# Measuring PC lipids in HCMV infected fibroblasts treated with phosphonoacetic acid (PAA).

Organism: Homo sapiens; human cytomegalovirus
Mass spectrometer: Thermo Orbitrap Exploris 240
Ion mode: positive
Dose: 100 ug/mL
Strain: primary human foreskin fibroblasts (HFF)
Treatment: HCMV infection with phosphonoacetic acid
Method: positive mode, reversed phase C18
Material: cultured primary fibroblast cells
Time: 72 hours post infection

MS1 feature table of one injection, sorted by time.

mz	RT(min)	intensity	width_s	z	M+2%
676.5278	7.64	6.9e5	7	-	-
1594.1791	7.64	5.6e5	5	-	-
1579.1518	7.64	5.1e5	7	-	-
704.5784	7.64	4.1e5	6	-	-
371.3156	7.66	5.7e5	26	-	-
960.5310	7.66	4.6e5	12	-	-
650.5715	7.67	6.2e5	5	-	-
664.5874	7.67	5.3e5	5	-	-
707.5416	7.67	3.7e5	16	-	-
816.5499	7.69	6.9e5	6	-	-
816.5839	7.69	5.8e5	13	1	-
280.1624	7.69	5.5e5	19	-	-
809.0822	7.69	5.3e5	8	-	-
237.1638	7.69	4.0e5	26	-	-
778.5355	7.69	3.6e5	5	-	-
652.6347	7.70	6.9e5	5	-	-
530.3238	7.70	6.0e5	6	-	-
581.5726	7.70	5.9e5	6	-	-
1511.1209	7.70	4.2e5	8	-	-
820.5830	7.72	6.7e5	8	-	-
1489.1400	7.72	5.7e5	4	-	-
893.5602	7.72	4.5e5	12	-	-
1534.1149	7.72	3.2e5	7	-	-
843.5946	7.74	6.2e5	19	-	-
746.5068	7.74	5.4e5	8	-	-
814.5596	7.74	4.0e5	10	-	-
740.4992	7.74	3.2e5	4	-	-
809.6523	7.75	6.9e5	10	-	-
838.5588	7.75	2.5e5	9	-	-
859.6019	7.77	3.6e5	9	-	-
704.5227	7.77	2.3e5	21	-	-
228.2321	7.77	2.0e5	9	-	-
797.6530	7.78	5.4e5	8	1	-
1538.1498	7.78	4.2e5	6	-	-
1264.8970	7.78	4.0e5	3	-	-
1278.9127	7.78	3.7e5	4	-	-
821.5879	7.78	3.4e5	8	-	-
813.5476	7.78	3.4e5	11	-	-
841.5782	7.78	3.0e5	13	-	-
720.5538	7.80	6.7e5	7	1	-
758.6046	7.80	5.9e5	14	1	-
782.6506	7.80	3.8e5	8	-	-
564.4258	7.80	2.8e5	8	-	-
849.5584	7.80	2.1e5	8	-	-
858.5983	7.82	5.0e5	13	-	-
772.5241	7.82	4.3e5	6	-	-
804.6314	7.82	3.3e5	7	-	-
219.1743	7.82	2.9e5	26	-	-
815.5629	7.82	2.3e5	7	-	-
781.6201	7.82	2.2e5	8	-	-
742.5377	7.82	1.8e5	6	-	-
261.1484	7.83	3.2e5	23	-	-
226.2166	7.83	2.4e5	6	-	-
829.6792	7.83	1.8e5	5	-	-
866.5884	7.83	1.7e5	9	-	-
797.5258	7.85	3.2e5	8	-	-
1160.8029	7.85	2.3e5	6	-	-
854.6828	7.85	1.8e5	9	-	-
844.6060	7.86	6.1e5	16	1	-
670.5976	7.86	4.2e5	5	-	-
628.5509	7.86	3.9e5	5	-	-
590.4334	7.86	1.9e5	8	-	-
1564.1245	7.88	2.8e5	6	1	-
493.4238	7.88	2.0e5	11	-	-
394.2936	7.88	1.5e5	17	-	-
814.5331	7.90	6.5e5	6	1	-
588.5319	7.90	4.9e5	5	-	-
653.6549	7.90	4.8e5	5	-	-
871.6895	7.90	4.8e5	6	-	-
1521.1064	7.90	4.3e5	4	1	108
1536.1034	7.90	3.8e5	4	-	-
805.6414	7.90	3.8e5	6	-	-
1560.1044	7.90	3.5e5	4	-	-
783.6077	7.90	3.4e5	13	-	-
850.5717	7.90	2.9e5	17	-	-
629.5520	7.90	2.7e5	6	-	-
822.6584	7.90	2.7e5	6	-	-
1122.7878	7.90	2.5e5	4	-	-
1544.0985	7.90	2.2e5	5	-	-
819.6588	7.91	4.9e5	8	-	-
1144.7700	7.91	3.2e5	5	-	-
1546.1167	7.91	2.7e5	7	-	-
578.4410	7.91	2.7e5	14	-	-
806.5060	7.91	2.0e5	6	-	-
754.5357	7.91	1.7e5	9	-	-
733.5934	7.93	2.0e5	12	-	-
807.6348	7.94	6.4e5	12	1	-
558.5092	7.94	6.0e5	5	-	-
600.5563	7.94	5.0e5	4	-	-
717.5624	7.94	4.2e5	7	-	-
926.5077	7.94	2.5e5	10	-	-
355.0697	7.94	1.6e5	8	-	-
523.4720	7.96	3.6e5	4	-	-
1010.6910	7.96	3.4e5	4	-	-
904.5615	7.96	3.0e5	4	-	-
563.4646	7.96	2.4e5	4	-	-
822.5377	7.96	2.2e5	4	-	-
971.5764	7.96	2.0e5	17	-	-
812.5449	7.98	5.9e5	15	-	-
841.6412	7.98	2.6e5	11	-	-
738.5428	7.98	2.2e5	4	-	-
532.3398	7.99	4.6e5	10	-	-
735.6090	7.99	2.9e5	10	-	-
850.6314	8.01	3.7e5	12	1	-
969.6250	8.01	3.1e5	10	-	-
849.6249	8.01	3.1e5	10	-	-
895.5760	8.02	5.2e5	15	1	-
970.5730	8.02	4.3e5	9	-	-
962.5471	8.02	4.1e5	10	-	-
834.2390	8.02	2.7e5	16	-	-
816.5482	8.02	2.5e5	8	-	-
785.6237	8.02	2.2e5	10	-	-
436.3420	8.02	2.1e5	21	-	-
317.2409	8.02	1.9e5	9	-	-
472.4361	8.02	1.7e5	15	-	-
704.5791	8.04	2.4e5	16	-	-
889.7364	8.04	2.0e5	8	-	-
439.4623	8.04	1.3e5	8	-	-
568.5663	8.06	5.5e5	4	-	-
734.6052	8.06	4.8e5	14	-	-
832.6542	8.06	4.7e5	10	-	-
879.5892	8.06	3.0e5	5	-	-
1576.2272	8.06	2.9e5	4	1	-
861.6180	8.06	2.7e5	14	-	-
800.1075	8.06	2.0e5	7	-	-
743.5768	8.06	1.9e5	11	-	-
626.5715	8.07	4.9e5	7	-	-
784.6202	8.07	4.4e5	16	-	-
589.4801	8.07	3.5e5	6	1	-
813.5474	8.07	3.4e5	7	-	-
811.1000	8.07	3.1e5	8	-	-
878.5854	8.07	2.9e5	10	-	-
654.6031	8.07	2.4e5	7	-	-
820.5212	8.07	2.3e5	8	-	-
744.5559	8.07	2.0e5	8	-	-
824.6437	8.07	2.0e5	4	-	-
504.3083	8.09	3.2e5	5	-	-
868.5559	8.09	2.8e5	11	-	-
480.3083	8.09	2.6e5	5	-	-
230.2115	8.09	2.1e5	11	-	-
704.5581	8.10	4.6e5	6	-	-
757.5901	8.10	2.5e5	7	-	-
576.4169	8.10	2.1e5	7	-	-
821.6522	8.12	4.3e5	12	-	-
1082.5486	8.12	2.9e5	11	-	-
963.5496	8.12	1.9e5	8	-	-
972.5877	8.13	4.4e5	13	-	-
819.5172	8.13	3.0e5	14	-	-
1162.8170	8.15	6.2e5	6	-	-
822.5810	8.17	6.2e5	6	-	-
285.2980	8.17	5.3e5	23	-	-
607.3900	8.17	5.3e5	7	-	-
762.5597	8.17	4.1e5	6	-	-
610.5402	8.18	6.7e5	8	-	-
816.6060	8.18	6.3e5	7	-	-
818.5847	8.18	5.9e5	3	-	-
681.7054	8.18	5.8e5	4	-	-
817.6095	8.18	5.4e5	4	-	-
694.6344	8.18	5.1e5	7	-	-
760.6188	8.18	4.5e5	16	1	-
1348.8882	8.18	4.3e5	4	-	-
762.5253	8.18	3.4e5	9	-	-
694.4964	8.18	3.0e5	7	-	-
888.6480	8.18	2.9e5	14	-	-
587.5484	8.20	5.7e5	4	-	-
774.5393	8.20	5.0e5	6	-	-
615.4959	8.20	4.2e5	7	-	-
973.5923	8.20	4.1e5	10	-	-
226.2165	8.20	3.1e5	13	-	-
256.0460	8.20	2.9e5	31	-	-
824.5541	8.21	4.2e5	12	1	-
680.6658	8.21	3.6e5	4	-	-
219.1743	8.23	3.0e5	40	-	-
719.5781	8.23	2.4e5	4	-	-
897.7862	8.25	5.8e5	4	1	-
872.6379	8.25	4.0e5	20	-	-
809.5877	8.25	2.3e5	11	-	-
430.2434	8.26	3.9e5	288	-	-
436.3421	8.26	1.9e5	19	-	-
1295.3636	8.26	1.5e5	4	-	-
785.6518	8.26	1.5e5	12	-	-
704.5219	8.26	1.0e5	6	-	-
838.5596	8.28	1.4e5	16	-	-
842.5920	8.28	1.4e5	17	-	-
824.6151	8.29	4.7e5	12	1	-
778.5723	8.29	3.8e5	4	-	-
825.6844	8.29	3.3e5	9	1	-
873.6422	8.29	2.1e5	20	-	-
394.2934	8.29	1.7e5	6	-	-
682.6338	8.29	1.6e5	4	-	-
372.3189	8.29	1.5e5	16	-	-
800.5539	8.29	1.4e5	7	-	-
355.0699	8.29	1.2e5	20	-	-
422.3263	8.29	1.1e5	19	-	-
869.6065	8.29	9.3e4	6	-	-
660.5561	8.31	3.4e5	6	-	-
945.6257	8.31	2.2e5	8	1	-
431.2375	8.31	1.4e5	6	-	-
419.3157	8.31	1.3e5	30	-	-
770.5695	8.31	1.2e5	8	-	-
